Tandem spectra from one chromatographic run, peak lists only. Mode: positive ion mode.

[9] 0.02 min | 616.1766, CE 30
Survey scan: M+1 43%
M/Z,intensity (%)
104.0485,23
191.8394,27
557.1604,79
616.1738,100

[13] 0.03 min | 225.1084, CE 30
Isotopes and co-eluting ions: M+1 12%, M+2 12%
M/Z,intensity (%)
101.0092,9
119.0192,51
124.0250,7
137.0296,27
142.0350,100
160.0458,51
161.0659,35
179.0762,29

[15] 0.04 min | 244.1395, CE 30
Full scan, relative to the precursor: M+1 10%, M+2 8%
M/Z,intensity (%)
62.9509,8
89.0551,7
101.0089,12
114.9378,8
119.0191,100
137.0297,55
139.9871,10
142.0349,63
160.0454,34
161.0656,83
179.0390,10
179.0765,68

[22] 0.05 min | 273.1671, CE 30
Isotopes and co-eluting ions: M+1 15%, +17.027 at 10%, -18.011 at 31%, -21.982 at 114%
M/Z,intensity (%)
247.2208,17
249.1947,13
264.1513,14
273.1667,100

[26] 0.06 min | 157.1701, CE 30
M/Z,intensity (%)
70.9889,6
91.2661,6
91.5491,9
91.5542,34
100.5948,6
139.0861,7
157.1701,100

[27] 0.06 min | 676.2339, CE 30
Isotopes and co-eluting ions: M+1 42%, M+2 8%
M/Z,intensity (%)
117.9743,41
411.9058,49
557.1599,88
616.1728,100

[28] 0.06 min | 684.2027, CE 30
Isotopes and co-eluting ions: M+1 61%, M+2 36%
M/Z,intensity (%)
61.3612,66
61.6971,62
76.4042,62
79.3411,69
91.5509,82
91.5556,93
100.6520,79
333.3376,79
359.0266,100
446.3716,80

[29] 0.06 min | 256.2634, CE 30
M/Z,intensity (%)
50.0353,71
53.4068,57
58.6276,56
71.6314,61
78.4557,64
108.2870,71
126.7846,75
140.2949,71
256.2638,100

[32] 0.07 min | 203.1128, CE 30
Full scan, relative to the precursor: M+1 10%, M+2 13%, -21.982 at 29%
M/Z,intensity (%)
51.3614,46
57.6680,56
61.4569,53
67.3515,54
72.8083,63
74.6429,58
78.8300,62
91.5533,100
154.7375,72

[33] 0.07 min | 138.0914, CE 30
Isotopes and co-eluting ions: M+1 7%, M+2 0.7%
M/Z,intensity (%)
81.9794,1
138.0913,100

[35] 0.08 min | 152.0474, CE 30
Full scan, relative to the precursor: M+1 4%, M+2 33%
M/Z,intensity (%)
58.0662,10
59.0738,17
100.8861,4
103.0172,4
152.0473,100

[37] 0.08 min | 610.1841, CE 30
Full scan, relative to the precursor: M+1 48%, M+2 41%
M/Z,intensity (%)
91.0579,95
157.9181,83
373.0817,89
533.8149,86
562.1904,100

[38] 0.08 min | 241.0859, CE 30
M/Z,intensity (%)
73.9099,8
98.9758,100
116.9866,73
134.9966,29
140.0021,11
150.1464,10
158.0126,15
224.2024,10

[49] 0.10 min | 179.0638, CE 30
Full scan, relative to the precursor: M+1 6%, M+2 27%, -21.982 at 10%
M/Z,intensity (%)
58.3181,9
72.8668,9
97.3136,9
103.8878,9
179.0638,100

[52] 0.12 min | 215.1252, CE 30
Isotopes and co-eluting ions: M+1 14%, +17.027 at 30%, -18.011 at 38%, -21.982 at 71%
M/Z,intensity (%)
63.7776,19
68.2843,22
77.5139,21
91.5540,30
121.2081,22
122.3720,23
153.5090,25
215.1260,100

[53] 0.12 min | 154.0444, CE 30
M/Z,intensity (%)
58.0660,19
59.0737,16
64.9784,11
72.0816,13
89.0321,12
127.0186,13
154.0444,100

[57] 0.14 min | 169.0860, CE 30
M/Z,intensity (%)
72.0013,31
81.0704,61
86.0969,84
109.0650,100
123.0807,69
151.1244,31

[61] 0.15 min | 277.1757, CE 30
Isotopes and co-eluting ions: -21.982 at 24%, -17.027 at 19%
M/Z,intensity (%)
55.9214,32
72.0594,35
91.9379,38
130.0866,41
157.0498,40
174.1130,100
194.9376,38
275.1174,37
277.1752,78

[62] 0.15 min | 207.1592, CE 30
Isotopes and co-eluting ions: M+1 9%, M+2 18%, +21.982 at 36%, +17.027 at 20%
M/Z,intensity (%)
57.8487,24
58.6129,28
73.0657,90
91.5532,54
99.9041,27
110.2343,35
130.3540,34
143.0361,100

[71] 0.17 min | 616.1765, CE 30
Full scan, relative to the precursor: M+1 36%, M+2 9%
M/Z,intensity (%)
56.9250,19
115.8939,22
241.2452,27
293.2740,23
409.2121,31
557.1588,44
613.4434,27
616.1741,100

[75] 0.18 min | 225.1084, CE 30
M/Z,intensity (%)
101.0090,13
119.0192,85
124.0247,10
137.0296,26
142.0350,100
160.0453,47
161.0659,32
173.8236,4
179.0405,9
179.0763,35

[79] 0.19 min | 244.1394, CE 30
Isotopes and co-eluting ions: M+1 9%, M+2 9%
M/Z,intensity (%)
101.0089,16
119.0191,100
137.0296,44
139.0743,6
142.0349,47
158.1382,6
160.0455,27
161.0657,78
179.0406,7
179.0764,58

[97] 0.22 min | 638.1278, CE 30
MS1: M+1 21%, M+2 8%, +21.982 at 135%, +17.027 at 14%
M/Z,intensity (%)
51.0315,15
112.8963,46
114.8930,19
151.8763,20
160.9805,19
200.8099,20
212.8514,22
243.0649,22
305.0665,23
331.0438,100
509.9218,20

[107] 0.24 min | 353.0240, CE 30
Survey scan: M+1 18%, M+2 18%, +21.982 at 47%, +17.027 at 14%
M/Z,intensity (%)
56.0584,1
112.8960,14
114.8936,16
183.9901,2
196.8779,2
212.8516,3
265.0469,2
281.0382,16
299.0494,4
309.0345,5
325.0279,9
353.0234,100

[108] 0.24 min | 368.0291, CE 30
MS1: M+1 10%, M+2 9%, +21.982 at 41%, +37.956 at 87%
M/Z,intensity (%)
80.9435,3
89.9647,4
112.8961,15
114.8933,5
156.2062,4
196.8779,4
231.9376,4
238.9860,41
246.1753,4
317.0165,6
350.0182,17
351.0015,11
368.0288,100

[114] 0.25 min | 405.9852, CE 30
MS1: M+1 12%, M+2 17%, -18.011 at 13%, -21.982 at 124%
M/Z,intensity (%)
54.9735,6
104.0845,7
112.8959,33
114.8939,17
151.9511,10
156.1351,9
171.0880,10
191.9827,9
208.0123,13
210.0114,12
212.8528,9
241.9990,11
242.0898,10
334.6604,10
405.9831,100

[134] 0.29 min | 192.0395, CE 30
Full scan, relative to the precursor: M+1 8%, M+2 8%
M/Z,intensity (%)
79.9167,25
86.0969,60
94.9300,57
149.9919,45
174.1492,88
192.0398,100

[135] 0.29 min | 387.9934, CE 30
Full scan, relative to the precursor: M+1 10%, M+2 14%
M/Z,intensity (%)
129.0552,6
136.9404,6
176.8749,6
191.9827,19
192.0145,7
192.0393,9
207.9899,11
208.0135,100

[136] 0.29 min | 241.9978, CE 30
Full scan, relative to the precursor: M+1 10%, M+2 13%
M/Z,intensity (%)
59.9988,15
94.8841,14
241.9971,100

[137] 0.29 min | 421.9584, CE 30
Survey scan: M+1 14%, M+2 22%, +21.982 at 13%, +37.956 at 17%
M/Z,intensity (%)
112.8961,27
203.9447,21
212.8504,19
241.9974,56
257.9912,22
421.9577,100

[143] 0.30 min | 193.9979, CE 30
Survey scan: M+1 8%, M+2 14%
M/Z,intensity (%)
66.9773,24
67.0121,31
190.9453,27
193.9981,100

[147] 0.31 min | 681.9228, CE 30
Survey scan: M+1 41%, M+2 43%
M/Z,intensity (%)
56.9446,14
69.0947,16
136.9402,54
176.8752,45
178.8733,18
207.9902,26
208.0131,100
234.9182,17
305.9629,19
317.2645,18

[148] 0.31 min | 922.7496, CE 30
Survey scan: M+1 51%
M/Z,intensity (%)
97.0489,11
112.8962,13
128.9102,12
136.9403,100
138.9377,26
176.8754,90
178.8744,23
234.9165,98
236.9152,39
332.8927,30
334.8909,18

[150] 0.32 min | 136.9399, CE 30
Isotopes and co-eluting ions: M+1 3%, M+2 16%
M/Z,intensity (%)
82.1078,86
102.9924,100

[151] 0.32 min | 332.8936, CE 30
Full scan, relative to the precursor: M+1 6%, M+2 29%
M/Z,intensity (%)
136.9401,100

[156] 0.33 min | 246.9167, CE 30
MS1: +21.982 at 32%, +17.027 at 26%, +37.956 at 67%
M/Z,intensity (%)
61.9045,27
75.9174,25
100.0757,31
104.1074,100

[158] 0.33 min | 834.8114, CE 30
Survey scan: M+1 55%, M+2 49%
M/Z,intensity (%)
64.9331,47
80.0803,47
112.8962,72
136.9398,97
148.8497,47
176.8755,100
178.8733,79
204.9339,47

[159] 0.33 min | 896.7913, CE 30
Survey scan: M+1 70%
M/Z,intensity (%)
71.0399,28
76.8758,34
112.8963,55
136.9404,64
160.9019,32
176.8751,100
207.8493,34
210.8731,48
234.9169,45
308.8495,57
344.9675,36
467.4084,42
599.3140,43

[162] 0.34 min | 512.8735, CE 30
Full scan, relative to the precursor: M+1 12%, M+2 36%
M/Z,intensity (%)
136.9401,100
218.9433,12
234.9171,15

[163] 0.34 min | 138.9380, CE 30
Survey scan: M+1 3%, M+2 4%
M/Z,intensity (%)
94.9301,97
138.9379,100

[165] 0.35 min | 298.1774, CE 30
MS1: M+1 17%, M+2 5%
M/Z,intensity (%)
56.2282,63
63.6809,65
87.0968,72
91.5532,100
99.9062,65
133.6809,84

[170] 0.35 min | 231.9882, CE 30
M/Z,intensity (%)
69.8727,57
73.8769,74
77.1479,72
91.5531,69
93.5794,67
137.7594,67
231.9883,100

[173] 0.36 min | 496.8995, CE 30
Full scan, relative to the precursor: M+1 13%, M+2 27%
M/Z,intensity (%)
136.9402,100
218.9433,14
234.9174,8

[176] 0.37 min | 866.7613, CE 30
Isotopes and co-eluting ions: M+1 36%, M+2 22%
M/Z,intensity (%)
63.9886,48
112.8966,61
126.0988,61
130.8490,52
136.9401,100
173.1700,63
209.8210,61

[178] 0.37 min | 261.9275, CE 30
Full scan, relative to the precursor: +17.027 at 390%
M/Z,intensity (%)
68.9253,65
86.9944,74
184.1518,77
261.9259,100

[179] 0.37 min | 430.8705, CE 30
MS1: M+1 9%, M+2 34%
M/Z,intensity (%)
136.9402,100
234.9171,9

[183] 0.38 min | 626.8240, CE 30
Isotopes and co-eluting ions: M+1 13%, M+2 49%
M/Z,intensity (%)
136.9402,100
176.8755,5
234.9171,58
332.8943,4

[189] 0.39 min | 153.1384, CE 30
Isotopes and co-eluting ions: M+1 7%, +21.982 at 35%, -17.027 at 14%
M/Z,intensity (%)
93.0705,5
153.1387,100

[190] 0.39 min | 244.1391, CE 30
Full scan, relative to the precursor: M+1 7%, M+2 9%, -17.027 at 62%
M/Z,intensity (%)
119.0193,100
137.0290,58
142.0349,85
160.0453,34
161.0659,99
179.0762,71

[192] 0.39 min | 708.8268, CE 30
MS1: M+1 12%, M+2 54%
M/Z,intensity (%)
52.9053,5
56.0437,4
63.0620,5
63.9766,6
68.0955,6
74.9163,5
76.1078,5
136.9401,100
152.8702,6
176.8754,8
218.9428,26
234.9171,60
316.9193,22
377.2032,7
655.2263,7

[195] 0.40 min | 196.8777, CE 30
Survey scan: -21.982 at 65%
M/Z,intensity (%)
54.0854,5
57.0229,6
73.9187,6
92.9945,8
196.8780,100

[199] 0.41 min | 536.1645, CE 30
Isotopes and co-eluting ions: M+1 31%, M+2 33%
M/Z,intensity (%)
71.0651,45
184.0734,60
243.1895,55
299.0610,100
320.8328,62

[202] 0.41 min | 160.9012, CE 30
M/Z,intensity (%)
84.0814,7
130.0858,7
158.1839,4
160.9013,100

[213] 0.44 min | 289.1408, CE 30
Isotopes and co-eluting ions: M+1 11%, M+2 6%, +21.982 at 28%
M/Z,intensity (%)
52.0651,30
56.0194,27
145.0186,35
258.9121,37
271.6969,38
289.1399,100

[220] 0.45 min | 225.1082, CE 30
M/Z,intensity (%)
101.0090,11
119.0192,66
124.0249,10
137.0296,28
142.0350,100
160.0456,39
161.0658,35
165.0511,4
179.0764,34

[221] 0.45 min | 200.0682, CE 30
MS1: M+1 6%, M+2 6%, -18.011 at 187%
M/Z,intensity (%)
54.0413,33
63.9519,29
74.8772,35
120.0871,40
140.9951,100
143.9475,42

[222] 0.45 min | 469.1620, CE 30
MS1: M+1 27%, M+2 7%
M/Z,intensity (%)
153.8048,92
310.9445,100
313.1830,93
361.3181,100

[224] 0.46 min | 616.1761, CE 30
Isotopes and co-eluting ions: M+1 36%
M/Z,intensity (%)
321.8379,66
404.4941,72
422.8762,62
426.2866,68
616.1699,100

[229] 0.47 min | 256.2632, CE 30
M/Z,intensity (%)
61.6871,32
86.0039,39
91.5538,100
106.6650,42
118.8569,36
128.4472,44
202.3342,44

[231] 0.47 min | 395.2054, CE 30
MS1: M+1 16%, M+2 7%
M/Z,intensity (%)
51.9311,65
287.8882,89
350.6952,87
355.9362,91
395.2063,100

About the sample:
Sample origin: Homo sapiens
Acquired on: Thermo Q Exactive Orbitrap
Method: reversed-phase C18, positive mode
Clinical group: maple syrup urine disease
Material: whole blood
Extract: methanol
Sample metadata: sample source: Whole blood; disease state: MSUD
Study: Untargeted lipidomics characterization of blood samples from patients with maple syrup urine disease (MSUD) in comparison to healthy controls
